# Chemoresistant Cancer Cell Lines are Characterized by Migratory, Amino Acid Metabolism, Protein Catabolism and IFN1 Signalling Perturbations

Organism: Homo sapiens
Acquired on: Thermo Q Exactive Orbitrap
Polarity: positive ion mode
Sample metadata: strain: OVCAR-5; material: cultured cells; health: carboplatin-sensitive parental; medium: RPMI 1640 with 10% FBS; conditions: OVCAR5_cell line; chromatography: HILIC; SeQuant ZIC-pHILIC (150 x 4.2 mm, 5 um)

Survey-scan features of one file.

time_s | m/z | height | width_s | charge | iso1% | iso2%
925 | 330.850 | 5.0e6 | 33 | - | - | -
925 | 408.793 | 3.9e6 | 32 | - | - | -
926 | 244.871 | 1.4e7 | 66 | - | - | -
926 | 448.812 | 4.0e6 | 34 | - | - | -
927 | 120.940 | 1.4e7 | 68 | - | - | -
927 | 302.829 | 1.1e7 | 62 | - | - | -
927 | 328.853 | 7.5e6 | 32 | - | - | -
928 | 122.938 | 4.9e6 | 39 | - | - | -
928 | 410.790 | 4.4e6 | 30 | - | - | -
929 | 249.157 | 9.0e6 | 64 | 1 | 14 | -
929 | 450.810 | 3.9e6 | 39 | - | - | -
930 | 132.077 | 2.5e7 | 4 | - | - | -
930 | 246.868 | 9.5e6 | 39 | - | - | -
930 | 362.241 | 8.0e6 | 26 | - | - | -
931 | 284.863 | 1.3e7 | 33 | - | - | -
931 | 286.860 | 7.9e6 | 34 | - | - | -
931 | 412.835 | 4.7e6 | 32 | - | - | -
931 | 390.853 | 4.2e6 | 32 | - | - | -
932 | 186.912 | 1.8e7 | 35 | - | - | -
932 | 350.835 | 9.3e6 | 31 | - | - | -
932 | 188.909 | 6.4e6 | 36 | - | - | -
932 | 474.836 | 6.3e6 | 26 | - | - | -
932 | 352.832 | 6.0e6 | 27 | - | - | -
932 | 496.819 | 4.7e6 | 22 | - | - | -
932 | 390.827 | 4.5e6 | 26 | - | - | -
932 | 558.818 | 4.3e6 | 21 | - | - | -
932 | 476.833 | 4.1e6 | 30 | - | - | -
933 | 228.902 | 7.3e6 | 26 | - | - | -
933 | 642.800 | 5.1e6 | 19 | - | - | -
933 | 272.891 | 4.0e6 | 23 | - | - | -
934 | 292.876 | 2.7e7 | 21 | 1 | 3 | 31
934 | 226.905 | 2.3e7 | 26 | - | - | -
934 | 270.894 | 1.3e7 | 25 | - | - | -
934 | 354.877 | 1.2e7 | 11 | - | - | -
934 | 500.860 | 1.2e7 | 7 | 1 | 7 | 32
934 | 332.869 | 1.0e7 | 10 | - | - | -
934 | 522.842 | 8.0e6 | 7 | 1 | 6 | 36
934 | 438.859 | 7.7e6 | 8 | 1 | 6 | 30
934 | 376.858 | 6.7e6 | 7 | - | - | -
934 | 416.877 | 5.2e6 | 8 | - | - | -
934 | 332.895 | 5.0e6 | 28 | - | - | -
934 | 105.042 | 4.9e6 | 47 | - | - | -
934 | 356.874 | 4.0e6 | 22 | - | - | -
934 | 810.767 | 3.8e6 | 6 | - | - | -
935 | 398.840 | 1.0e7 | 7 | - | - | -
935 | 584.842 | 8.1e6 | 6 | 1 | 8 | 31
935 | 690.805 | 6.7e6 | 6 | 1 | 13 | 36
935 | 668.824 | 6.3e6 | 7 | 1 | 11 | 47
935 | 606.824 | 6.3e6 | 7 | 1 | 10 | 36
935 | 836.789 | 5.1e6 | 6 | - | - | -
935 | 460.841 | 4.9e6 | 7 | - | - | -
935 | 774.789 | 4.6e6 | 6 | 1 | 20 | 45
936 | 858.769 | 4.4e6 | 5 | 1 | 21 | -
936 | 1004.754 | 4.3e6 | 5 | - | - | -
936 | 752.806 | 4.2e6 | 6 | - | - | -
936 | 920.771 | 4.1e6 | 6 | 1 | 16 | 41
940 | 632.847 | 2.6e7 | 54 | - | - | -
940 | 486.838 | 4.8e6 | 30 | - | - | -
941 | 274.935 | 1.5e7 | 68 | - | - | -
941 | 873.803 | 4.9e6 | 26 | 1 | 22 | -
941 | 614.810 | 3.8e6 | 31 | - | - | -
943 | 274.910 | 6.4e7 | 62 | - | - | -
943 | 380.875 | 2.2e7 | 56 | - | - | -
943 | 906.776 | 5.5e6 | 29 | - | - | -
943 | 530.828 | 3.8e6 | 36 | - | - | -
944 | 234.918 | 1.1e8 | 64 | - | - | -
944 | 318.900 | 5.5e7 | 59 | - | - | -
944 | 296.918 | 5.1e7 | 64 | - | - | -
944 | 548.866 | 2.9e7 | 35 | - | - | -
944 | 402.882 | 2.3e7 | 58 | - | - | -
944 | 884.794 | 1.9e7 | 29 | 1 | 14 | -
944 | 486.866 | 1.9e7 | 36 | 1 | 7 | -
944 | 508.847 | 6.6e6 | 32 | - | - | -
944 | 676.810 | 6.5e6 | 30 | - | - | -
945 | 168.946 | 1.1e8 | 68 | - | - | -
945 | 464.883 | 2.5e7 | 58 | - | - | -
945 | 212.936 | 1.6e7 | 66 | 1 | 3 | -
946 | 340.882 | 4.0e7 | 59 | - | - | -
946 | 831.812 | 4.9e6 | 28 | - | - | -
947 | 252.928 | 1.9e7 | 63 | - | - | -
947 | 1136.742 | 1.3e7 | 28 | - | - | -
947 | 990.759 | 3.7e6 | 26 | - | - | -
947 | 526.884 | 4.5e7 | 60 | - | - | -
947 | 1114.759 | 9.6e6 | 30 | - | - | -
947 | 789.821 | 5.2e6 | 26 | - | - | -
947 | 705.838 | 4.9e6 | 28 | 1 | 14 | -
948 | 128.954 | 4.2e8 | 86 | - | - | -
948 | 800.811 | 2.5e7 | 30 | - | - | -
948 | 915.794 | 4.4e6 | 27 | - | - | -
948 | 105.042 | 3.7e6 | 5 | - | - | -
949 | 716.829 | 2.6e7 | 32 | 1 | 11 | -
949 | 610.865 | 2.5e7 | 58 | - | - | -
949 | 694.847 | 2.4e7 | 33 | 1 | 12 | -
949 | 446.845 | 1.9e7 | 33 | - | - | -
949 | 778.829 | 1.8e7 | 33 | - | - | -
949 | 968.776 | 1.4e7 | 28 | - | - | -
949 | 424.864 | 1.3e7 | 56 | 1 | 7 | -
949 | 654.829 | 1.2e7 | 31 | - | - | -
949 | 1220.725 | 1.0e7 | 28 | - | - | -
949 | 822.793 | 7.8e6 | 29 | 1 | 15 | -
950 | 106.972 | 1.2e7 | 84 | - | - | -
950 | 946.794 | 1.1e7 | 31 | - | - | -
950 | 1074.740 | 3.8e6 | 27 | 1 | 29 | -
951 | 380.900 | 4.2e7 | 62 | - | - | -
951 | 358.918 | 2.0e7 | 64 | - | - | -
951 | 758.820 | 6.3e6 | 26 | - | - | -
951 | 592.833 | 6.2e6 | 33 | - | - | -
951 | 208.938 | 5.2e6 | 56 | - | - | -
951 | 926.785 | 5.0e6 | 27 | - | - | -
951 | 698.794 | 4.2e6 | 28 | - | - | -
952 | 442.901 | 1.4e7 | 62 | - | - | -
952 | 738.811 | 9.7e6 | 31 | 1 | 14 | -
952 | 552.809 | 6.8e6 | 32 | - | - | -
952 | 129.957 | 5.7e6 | 68 | - | - | -
952 | 769.811 | 3.9e6 | 26 | - | - | -
952 | 1094.750 | 3.7e6 | 26 | - | - | -
953 | 570.847 | 1.4e7 | 34 | 1 | 9 | -
953 | 862.811 | 1.2e7 | 31 | - | - | -
953 | 1030.777 | 1.1e7 | 30 | - | - | -
954 | 674.838 | 4.3e6 | 28 | - | - | -
956 | 105.042 | 4.1e6 | 36 | - | - | -
956 | 842.802 | 6.4e6 | 27 | 1 | 19 | -
956 | 358.893 | 5.4e6 | 32 | - | - | -
958 | 1052.759 | 1.1e7 | 28 | - | - | -
958 | 747.830 | 5.8e6 | 26 | - | - | -
958 | 128.957 | 4.8e6 | 7 | - | - | -
959 | 1010.768 | 4.8e6 | 25 | - | - | -
959 | 527.887 | 3.8e6 | 40 | - | - | -
960 | 152.948 | 4.6e6 | 47 | - | - | -
960 | 663.847 | 4.6e6 | 27 | 1 | 16 | -
960 | 1158.724 | 3.8e6 | 28 | - | - | -
966 | 606.824 | 4.4e6 | 17 | - | - | -
966 | 1004.753 | 4.0e6 | 18 | 1 | 18 | -
967 | 500.859 | 8.5e6 | 15 | 1 | 7 | -
967 | 562.860 | 7.9e6 | 17 | - | - | -
967 | 752.805 | 7.8e6 | 14 | 1 | 15 | -
967 | 416.877 | 7.7e6 | 18 | - | - | -
967 | 836.787 | 7.2e6 | 15 | 1 | 14 | -
967 | 522.842 | 5.7e6 | 15 | - | - | -
967 | 398.839 | 4.0e6 | 14 | - | - | -
968 | 164.930 | 3.9e7 | 14 | - | - | -
968 | 142.948 | 3.4e7 | 14 | - | - | -
968 | 226.904 | 2.1e7 | 15 | - | - | -
968 | 266.897 | 1.2e7 | 15 | - | - | -
968 | 332.895 | 6.4e6 | 15 | - | - | -
968 | 310.913 | 6.0e6 | 14 | - | - | -
968 | 858.769 | 5.4e6 | 18 | - | - | -
968 | 438.859 | 4.8e6 | 17 | - | - | -
968 | 942.752 | 3.7e6 | 16 | - | - | -
969 | 186.912 | 2.9e7 | 15 | - | - | -
969 | 332.869 | 6.7e6 | 14 | - | - | -
969 | 774.787 | 4.3e6 | 14 | - | - | -
969 | 394.895 | 4.1e6 | 16 | - | - | -
970 | 584.842 | 1.0e7 | 18 | 1 | 7 | 6
970 | 668.824 | 9.6e6 | 17 | 1 | 11 | -
970 | 204.923 | 8.3e6 | 14 | - | - | -
970 | 690.805 | 7.5e6 | 16 | - | - | -
970 | 270.894 | 7.2e6 | 16 | - | - | -
970 | 248.912 | 6.7e6 | 14 | - | - | -
970 | 354.876 | 5.6e6 | 16 | - | - | -
970 | 460.841 | 4.5e6 | 16 | - | - | -
970 | 920.771 | 4.3e6 | 14 | - | - | -
970 | 478.877 | 4.3e6 | 15 | - | - | -
995 | 351.250 | 2.3e7 | 57 | 2 | 42 | -
1009 | 192.888 | 4.6e6 | 218 | - | - | -
1014 | 233.915 | 8.3e7 | 231 | - | - | -
1014 | 237.911 | 1.6e7 | 230 | 1 | 7 | -
1014 | 326.844 | 9.8e6 | 195 | - | - | -
1014 | 194.886 | 4.4e6 | 221 | - | - | -
1019 | 235.913 | 7.4e7 | 236 | - | - | -
1028 | 236.917 | 3.9e6 | 220 | - | - | -
1032 | 242.642 | 1.1e7 | 19 | 1 | 5 | -
1033 | 156.077 | 2.4e7 | 109 | - | - | -
1035 | 203.053 | 4.9e7 | 14 | - | - | -
1035 | 234.077 | 2.0e7 | 16 | 1 | 7 | 5
1035 | 244.079 | 7.3e6 | 14 | - | - | -
1035 | 213.099 | 4.3e6 | 45 | - | - | -
1036 | 307.083 | 6.6e6 | 13 | 2 | 30 | -
1036 | 613.159 | 4.9e6 | 16 | 1 | 34 | -
1040 | 212.095 | 5.8e7 | 37 | - | - | -
1040 | 397.165 | 4.8e6 | 214 | - | - | -
1041 | 219.027 | 4.4e6 | 14 | 1 | 8 | 10
1045 | 322.847 | 1.5e7 | 198 | - | - | -
1048 | 454.347 | 1.2e7 | 260 | - | - | -
1048 | 470.370 | 8.7e6 | 248 | - | - | -
1048 | 228.179 | 5.5e6 | 260 | - | - | -
1048 | 188.176 | 4.8e6 | 170 | - | - | -
1053 | 679.511 | 9.9e6 | 250 | - | - | -
1054 | 453.343 | 4.3e7 | 266 | - | - | -
1054 | 340.761 | 3.8e7 | 257 | - | - | -
1054 | 324.845 | 2.1e7 | 198 | - | - | -
1064 | 194.102 | 6.4e6 | 48 | 1 | 7 | -
1065 | 304.161 | 6.8e6 | 12 | 1 | 10 | -
1072 | 160.901 | 9.6e6 | 70 | - | - | -
1080 | 96.928 | 4.5e6 | 8 | - | - | -
1083 | 359.739 | 4.2e6 | 84 | - | - | -
1090 | 96.928 | 5.2e6 | 7 | - | - | -
1093 | 376.788 | 1.1e7 | 48 | 1 | 5 | -
1093 | 316.785 | 4.1e6 | 47 | - | - | -
1094 | 176.875 | 1.0e8 | 56 | 1 | 1 | -
1094 | 314.787 | 1.2e7 | 46 | - | - | -
1094 | 338.832 | 8.9e6 | 52 | - | - | -
1094 | 638.700 | 7.1e6 | 42 | - | - | -
1094 | 538.745 | 5.9e6 | 43 | - | - | -
1094 | 278.829 | 3.8e6 | 49 | - | - | -
1094 | 370.753 | 3.7e6 | 38 | - | - | -
1095 | 138.920 | 4.6e6 | 66 | - | - | -
1097 | 438.788 | 7.0e6 | 49 | 1 | 7 | -
1097 | 96.928 | 5.4e6 | 9 | - | - | -
1099 | 94.930 | 3.6e7 | 70 | - | - | -
1099 | 378.786 | 4.5e6 | 46 | - | - | -
1100 | 178.873 | 2.2e7 | 56 | - | - | -
1100 | 276.831 | 1.2e7 | 49 | 1 | 4 | -
1100 | 640.699 | 3.7e6 | 39 | - | - | -
1100 | 491.299 | 9.3e6 | 75 | 1 | 30 | -
1100 | 359.237 | 9.1e6 | 101 | - | - | -
1100 | 476.744 | 6.1e6 | 45 | - | - | -
1101 | 232.842 | 1.0e7 | 49 | - | - | -
1101 | 717.467 | 4.5e6 | 74 | - | - | -
1105 | 250.051 | 1.4e7 | 123 | - | - | -
1106 | 265.131 | 4.5e6 | 69 | - | - | -
1109 | 96.928 | 5.6e6 | 11 | - | - | -
1116 | 96.928 | 5.2e6 | 10 | - | - | -
1124 | 96.928 | 4.0e6 | 26 | - | - | -
1129 | 212.842 | 3.7e6 | 12 | - | - | -
1131 | 131.118 | 1.2e7 | 45 | - | - | -
1156 | 144.982 | 4.3e8 | 260 | 1 | 5 | 46
1156 | 340.259 | 8.7e7 | 267 | - | - | -
1156 | 227.175 | 4.5e7 | 267 | - | - | -
1156 | 103.955 | 2.0e7 | 270 | - | - | -
1156 | 105.954 | 9.7e6 | 254 | 1 | 3 | -
1156 | 118.086 | 8.0e6 | 314 | - | - | -
1156 | 121.966 | 5.7e6 | 329 | - | - | -
1156 | 96.928 | 3.9e6 | 16 | - | - | -
1171 | 680.514 | 4.3e6 | 246 | - | - | -
1192 | 341.262 | 8.6e6 | 265 | - | - | -
1202 | 373.233 | 1.0e7 | 211 | - | - | -
1213 | 322.077 | 1.1e7 | 8 | 1 | 14 | 3
1228 | 175.144 | 4.5e6 | 13 | - | - | -
1242 | 203.150 | 2.3e7 | 16 | 1 | 8 | 4
1248 | 189.160 | 1.7e7 | 14 | 1 | 10 | 1
1256 | 128.954 | 1.0e7 | 4 | 1 | 2 | -
1256 | 144.928 | 5.9e6 | 4 | - | - | -
1256 | 475.326 | 4.8e6 | 4 | 1 | 32 | -
1256 | 351.250 | 3.8e6 | 4 | 2 | 43 | -
1270 | 116.071 | 2.5e7 | 15 | - | - | -
1273 | 133.097 | 5.4e7 | 14 | - | - | -
1273 | 246.181 | 1.8e7 | 13 | 1 | 11 | -
1273 | 115.087 | 6.0e6 | 15 | 1 | 8 | -
1284 | 343.144 | 7.3e6 | 61 | 2 | 32 | -
1314 | 147.113 | 1.4e7 | 14 | 1 | 7 | -
1377 | 138.074 | 4.2e6 | 58 | 1 | 2 | -
1380 | 137.071 | 5.3e7 | 58 | - | - | -
1394 | 175.119 | 3.6e8 | 27 | 1 | 6 | -
1394 | 219.109 | 5.3e6 | 22 | - | - | -
1395 | 386.207 | 4.5e6 | 23 | 1 | 16 | 6
1395 | 176.116 | 3.9e6 | 29 | - | - | -
1396 | 185.127 | 7.2e6 | 28 | - | - | -
1622 | 130.967 | 1.5e7 | 9 | 1 | 3 | 48
1624 | 212.095 | 1.5e8 | 192 | 1 | 7 | 4
1625 | 308.091 | 9.1e6 | 12 | 1 | 11 | 4
1630 | 288.253 | 1.1e7 | 23 | 1 | 16 | -
1630 | 279.159 | 4.3e6 | 20 | 1 | 21 | -
1632 | 276.196 | 1.0e7 | 26 | - | - | -
1633 | 340.259 | 2.9e8 | 45 | 2 | 42 | -
1637 | 341.764 | 6.0e6 | 44 | - | - | -
1640 | 232.191 | 3.8e6 | 25 | - | - | -
1641 | 383.217 | 4.4e6 | 39 | 1 | 26 | -
1642 | 400.244 | 4.8e6 | 40 | 1 | 24 | -
1643 | 498.401 | 7.4e6 | 31 | - | - | -
1644 | 453.344 | 5.7e8 | 32 | 1 | 27 | 4
1644 | 470.370 | 2.2e8 | 31 | 1 | 28 | 4
1647 | 227.175 | 2.9e8 | 37 | 1 | 13 | 1
1648 | 272.233 | 4.1e6 | 38 | 1 | 26 | -
1649 | 680.514 | 9.4e7 | 33 | 1 | 23 | -
1653 | 696.537 | 6.2e7 | 31 | 1 | 43 | 11
1654 | 679.511 | 2.2e8 | 34 | - | - | -
1654 | 701.493 | 1.3e7 | 24 | 1 | 45 | -
1654 | 475.326 | 8.1e6 | 28 | - | - | -
1654 | 682.520 | 4.1e6 | 31 | - | - | -
1656 | 453.845 | 1.1e7 | 41 | 1 | 12 | -
1665 | 351.250 | 4.0e6 | 29 | - | - | -
1699 | 144.962 | 5.1e6 | 23 | - | - | -
1715 | 145.005 | 6.9e6 | 5 | - | - | -
1721 | 146.961 | 4.7e6 | 5 | - | - | -
1721 | 147.000 | 4.7e6 | 39 | - | - | -
1723 | 224.914 | 5.3e6 | 56 | - | - | -
1725 | 330.124 | 7.8e6 | 80 | - | - | -
1728 | 145.026 | 4.3e6 | 21 | - | - | -
1733 | 144.964 | 6.5e6 | 9 | - | - | -
1733 | 144.991 | 1.7e7 | 97 | - | - | -
1733 | 123.964 | 6.8e6 | 84 | - | - | -
1734 | 475.326 | 7.4e6 | 82 | - | - | -
1734 | 147.977 | 6.1e6 | 80 | - | - | -
1735 | 144.987 | 2.4e7 | 90 | - | - | -
1735 | 144.937 | 4.8e6 | 49 | - | - | -
1736 | 121.966 | 1.7e7 | 80 | - | - | -
1736 | 145.005 | 5.2e6 | 14 | - | - | -
1738 | 146.992 | 5.8e6 | 88 | - | - | -
1740 | 144.934 | 3.9e6 | 27 | - | - | -
1743 | 144.982 | 1.7e9 | 108 | 1 | 4 | 44
1743 | 103.955 | 8.2e7 | 65 | 1 | 3 | 48
1743 | 145.979 | 1.3e7 | 103 | - | - | -
1743 | 226.913 | 5.1e6 | 49 | - | - | -
1748 | 144.998 | 9.9e6 | 12 | - | - | -
1748 | 146.996 | 4.2e6 | 29 | - | - | -
1751 | 144.966 | 8.0e6 | 9 | - | - | -
1752 | 146.990 | 8.1e6 | 119 | - | - | -
1754 | 144.961 | 7.0e6 | 5 | - | - | -
1755 | 145.005 | 4.7e6 | 11 | - | - | -
1759 | 146.987 | 5.2e6 | 11 | - | - | -
1769 | 145.001 | 9.0e6 | 6 | - | - | -
1769 | 244.879 | 4.9e6 | 137 | - | - | -
1769 | 147.000 | 3.9e6 | 6 | - | - | -
1770 | 144.966 | 5.1e6 | 22 | - | - | -
1775 | 144.963 | 4.9e6 | 9 | - | - | -
1779 | 145.002 | 5.8e6 | 14 | - | - | -
1790 | 144.963 | 4.3e6 | 17 | - | - | -
1803 | 144.966 | 5.7e6 | 14 | - | - | -
1806 | 144.960 | 4.2e6 | 7 | - | - | -
1808 | 144.975 | 3.9e6 | 7 | - | - | -
1822 | 145.003 | 4.3e6 | 16 | - | - | -
1842 | 145.001 | 4.4e6 | 5 | - | - | -
1857 | 144.960 | 3.8e6 | 6 | - | - | -
1871 | 145.004 | 3.8e6 | 6 | - | - | -
